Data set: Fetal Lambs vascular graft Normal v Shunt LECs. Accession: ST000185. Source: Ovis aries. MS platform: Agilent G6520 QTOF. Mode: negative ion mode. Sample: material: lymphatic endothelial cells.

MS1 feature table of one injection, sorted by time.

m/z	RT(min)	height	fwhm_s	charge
398.858	30.33	8.9e2	6	-
209.004	30.33	8.4e2	85	-
276.946	30.34	1.5e3	157	-
247.055	30.34	1.1e3	22	-
404.987	30.36	8.7e2	28	-
476.846	30.36	8.3e2	12	-
395.867	30.38	9.9e2	59	-
470.891	30.38	8.5e2	15	-
1016.989	30.41	9.1e2	71	-
396.216	30.41	8.9e2	31	-
337.899	30.41	8.5e2	49	-
285.099	30.43	1.1e3	9	-
476.836	30.43	1.0e3	12	-
323.004	30.43	9.4e2	8	-
241.218	30.43	9.2e2	12	-
222.025	30.43	9.1e2	25	-
196.881	30.44	1.1e3	8	-
170.832	30.44	1.1e3	27	-
243.967	30.46	1.3e3	45	-
252.901	30.46	1.0e3	12	-
370.873	30.46	8.3e2	8	-
984.994	30.48	1.1e3	147	-
691.982	30.48	1.0e3	17	-
264.037	30.48	8.3e2	8	-
192.884	30.49	1.5e3	26	-
412.839	30.51	1.4e3	42	-
121.032	30.51	1.4e3	7	-
304.989	30.51	1.3e3	4	-
250.018	30.51	9.5e2	9	-
350.845	30.51	8.4e2	20	-
249.977	30.51	8.2e2	16	-
342.961	30.53	1.2e3	65	-
161.002	30.53	1.1e3	15	-
295.228	30.53	9.8e2	39	-
380.973	30.53	8.0e2	6	-
258.922	30.54	1.5e3	24	-
414.858	30.54	1.2e3	8	-
440.854	30.56	9.9e2	19	-
297.150	30.56	9.5e2	28	-
436.864	30.58	1.5e3	29	-
216.926	30.58	1.1e3	10	-
223.026	30.58	9.1e2	8	-
277.206	30.58	9.1e2	38	-
284.268	30.59	1.4e3	39	-
330.984	30.59	1.1e3	26	-
181.006	30.59	8.2e2	12	-
235.181	30.61	1.4e3	113	-
208.072	30.61	1.4e3	19	-
475.843	30.61	1.0e3	37	-
323.009	30.61	9.5e2	16	-
161.005	30.61	9.0e2	18	-
866.013	30.63	1.2e3	12	-
230.984	30.63	1.1e3	43	-
445.194	30.63	1.0e3	10	-
969.001	30.64	1.4e3	117	-
173.957	30.64	1.2e3	46	-
252.905	30.66	1.1e3	5	-
470.880	30.66	9.4e2	8	-
395.871	30.66	8.3e2	8	-
420.873	30.66	8.0e2	20	-
438.856	30.68	1.3e3	39	-
436.859	30.68	1.2e3	9	-
223.022	30.68	9.5e2	23	-
182.964	30.69	1.1e3	85	-
855.979	30.69	8.7e2	66	-
218.924	30.71	1.2e3	70	-
544.966	30.71	1.0e3	13	-
484.944	30.71	9.2e2	29	-
249.151	30.71	9.0e2	8	-
806.230	30.71	8.2e2	8	-
269.244	30.73	8.8e2	38	-
272.881	30.73	8.5e2	35	-
276.945	30.74	1.4e3	12	-
250.013	30.74	8.5e2	9	-
249.977	30.74	8.0e2	11	-
185.154	30.76	8.7e2	59	-
121.035	30.78	1.5e3	42	-
247.056	30.78	1.4e3	10	-
293.183	30.79	1.4e3	20	-
342.963	30.79	1.0e3	30	-
177.042	30.81	1.2e3	46	-
476.839	30.81	9.5e2	22	-
253.024	30.81	8.9e2	9	-
408.862	30.83	1.5e3	246	1
252.903	30.84	1.1e3	77	-
691.975	30.84	8.4e2	11	-
286.912	30.88	1.4e3	36	-
397.864	30.88	9.2e2	28	-
258.919	30.91	1.4e3	45	-
168.834	30.91	9.2e2	20	-
470.890	30.91	8.2e2	10	-
291.197	30.93	1.4e3	9	-
456.828	30.94	1.1e3	20	-
186.970	30.94	1.1e3	42	-
323.008	30.94	8.6e2	7	-
295.231	30.94	8.4e2	23	-
280.985	30.98	1.0e3	12	-
370.871	30.98	8.1e2	19	-
291.201	30.99	1.3e3	10	-
165.003	30.99	9.6e2	5	-
